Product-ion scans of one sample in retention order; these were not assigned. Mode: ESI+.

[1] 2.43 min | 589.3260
# Vs (>60%)
589.3258
# M (5-25%)
59.0626
# W (<5%)
395.0704

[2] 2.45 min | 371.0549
# Vs (>60%)
195.0362; 371.0515
# S (25-60%)
116.9680
# M (5-25%)
59.0625; 268.2760; 268.9535; 293.0034; 310.9905; 329.0023; 335.3333; 353.0450
# W (<5%)
184.8512; 355.0699

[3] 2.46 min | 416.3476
# Vs (>60%)
59.0626; 416.3498
# M (5-25%)
399.2585; 399.3266
# W (<5%)
356.2060

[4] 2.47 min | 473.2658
# Vs (>60%)
473.2715
# S (25-60%)
195.0355; 279.0919
# M (5-25%)
59.0631; 237.0796; 311.2570; 390.9726
# W (<5%)
116.9649; 116.9754; 413.0663

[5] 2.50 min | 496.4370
# Vs (>60%)
283.1758
# S (25-60%)
479.3936
# M (5-25%)
89.0609; 133.0857; 177.1113; 184.0737
# W (<5%)
478.3265

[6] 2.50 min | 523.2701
# Vs (>60%)
523.2681
# S (25-60%)
403.2132
# M (5-25%)
59.0647; 184.0766; 185.0753; 235.1448; 505.4094; 505.4240
# W (<5%)
104.1102; 195.0354; 220.1231; 220.1367; 463.2223; 505.3351; 505.3510; 505.3795; 506.3562

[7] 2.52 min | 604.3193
# Vs (>60%)
546.3499; 604.3174
# S (25-60%)
321.2107; 322.2154; 487.2796
# M (5-25%)
253.0954; 339.2204; 340.2257; 542.2719
# W (<5%)
488.2795

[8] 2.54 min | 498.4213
# Vs (>60%)
498.4242
# S (25-60%)
285.1800
# M (5-25%)
89.0599; 133.0858; 283.1758; 284.1771; 372.9762; 481.4010
# W (<5%)
90.0631; 134.0876; 177.1114; 178.1170; 184.0750; 344.9415; 385.0139; 390.9857; 403.0048; 480.3188

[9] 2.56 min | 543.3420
# Vs (>60%)
543.3427
# M (5-25%)
104.1076; 506.3597
# W (<5%)
162.9466; 240.0999; 329.2022; 341.3029; 447.2228; 459.2166; 472.4265; 483.1998; 490.4318; 504.8003; 506.2842; 506.3031; 508.4344; 513.8070; 526.4587

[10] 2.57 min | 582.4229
# Vs (>60%)
524.3698
# M (5-25%)
184.0733; 506.3601; 582.4234

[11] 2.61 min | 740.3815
# Vs (>60%)
546.3530
# M (5-25%)
487.2801; 740.3775

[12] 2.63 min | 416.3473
# Vs (>60%)
59.0626; 416.3481
# M (5-25%)
399.2501
# W (<5%)
399.3273

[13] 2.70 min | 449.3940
# Vs (>60%)
59.0634
# S (25-60%)
322.3177; 396.3492; 413.3498; 414.3221; 432.3731
# M (5-25%)
116.9658; 195.0287; 413.3181; 431.3451; 431.3708

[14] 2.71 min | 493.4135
# Vs (>60%)
433.2292; 476.2953; 493.4125
# S (25-60%)
364.1697; 420.2606
# M (5-25%)
59.0620; 251.0484; 325.1167; 353.2659; 420.2287; 476.3739
# W (<5%)
299.1739

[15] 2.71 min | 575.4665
# Vs (>60%)
575.4624
# S (25-60%)
557.4534
# M (5-25%)
291.2338; 403.3540; 539.4456
# W (<5%)
119.0878; 161.1317; 279.2312; 305.2405; 309.2488; 311.2363; 389.3448; 461.3518; 515.2480; 515.3394; 521.4382; 539.4577

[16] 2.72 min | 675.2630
# Vs (>60%)
675.2567
# M (5-25%)
267.1229; 323.1843; 324.1884; 434.1911; 472.2406; 490.2525; 528.3060; 545.3069; 546.3144; 602.3798; 658.4382
# W (<5%)
268.1238; 415.1773; 416.1790; 433.1822; 489.2501; 640.4219

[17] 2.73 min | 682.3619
# Vs (>60%)
682.3596
# M (5-25%)
581.2416; 637.3016
# W (<5%)
393.0855; 525.1738

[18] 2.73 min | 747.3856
# Vs (>60%)
553.2603
# S (25-60%)
111.0924
# M (5-25%)
687.3955

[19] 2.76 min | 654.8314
# Vs (>60%)
637.3029
# S (25-60%)
581.2407; 638.3082
# M (5-25%)
337.0222; 393.0852; 525.1776; 582.2448

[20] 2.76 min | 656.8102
# Vs (>60%)
639.3088
# S (25-60%)
583.2458
# M (5-25%)
527.1854; 581.2420; 582.2457; 637.3018; 640.3129
# W (<5%)
526.1765; 638.3122; 656.8028

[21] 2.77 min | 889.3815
# Vs (>60%)
253.0890
# S (25-60%)
195.0349; 695.3593
# M (5-25%)
59.0620; 889.3884

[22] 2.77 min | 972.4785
# Vs (>60%)
637.3031
# M (5-25%)
581.2385; 654.3304; 972.4766

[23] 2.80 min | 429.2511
# Vs (>60%)
295.1935; 429.2509
# M (5-25%)
313.2026; 369.2288

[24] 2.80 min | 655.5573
# Vs (>60%)
638.3071
# S (25-60%)
582.2444
# M (5-25%)
526.1831; 581.2414

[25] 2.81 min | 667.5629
# Vs (>60%)
337.2919
# M (5-25%)
582.2471; 667.5582

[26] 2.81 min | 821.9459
# Vs (>60%)
637.3059; 659.2889
# S (25-60%)
656.8076
# M (5-25%)
581.2413; 638.3326; 654.3239; 654.3459; 821.9561

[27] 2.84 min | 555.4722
# Vs (>60%)
451.2365; 555.4733
# S (25-60%)
356.0697; 372.1027
# M (5-25%)
59.0614; 223.0608; 267.0007; 281.0426; 282.0433; 298.0812; 353.2785; 355.0690; 371.0970; 377.1956; 421.1893; 497.2637; 497.2997; 538.1578

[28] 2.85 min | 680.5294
# Vs (>60%)
331.2845; 332.2890; 350.2581
# S (25-60%)
313.2738; 314.2769; 315.2800; 333.2915; 348.3072; 349.3132; 350.3129; 515.3943
# M (5-25%)
239.2365; 240.2381; 515.8941; 525.1759; 581.2454; 663.4327; 680.5336

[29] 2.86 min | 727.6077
# Vs (>60%)
727.6064
# M (5-25%)
59.0635; 195.0394; 253.0870; 397.2454; 397.2831; 563.2612; 637.3092
# W (<5%)
196.0277; 196.0394; 197.0406; 380.2086; 396.9896; 397.2075; 397.3018; 533.2628; 533.3035; 667.3867

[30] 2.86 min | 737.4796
# Vs (>60%)
737.4816
# S (25-60%)
625.4712; 699.5025
# M (5-25%)
100.1117; 295.1870; 295.2003; 313.2018; 369.2243; 387.2397; 388.2384; 407.2078; 607.4556; 607.4659; 701.5129
# W (<5%)
101.1152; 407.2614; 407.3244; 425.2093

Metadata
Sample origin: Homo sapiens
Material: fasted plasma
Method: positive mode QTOF
Clinical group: healthy control
Data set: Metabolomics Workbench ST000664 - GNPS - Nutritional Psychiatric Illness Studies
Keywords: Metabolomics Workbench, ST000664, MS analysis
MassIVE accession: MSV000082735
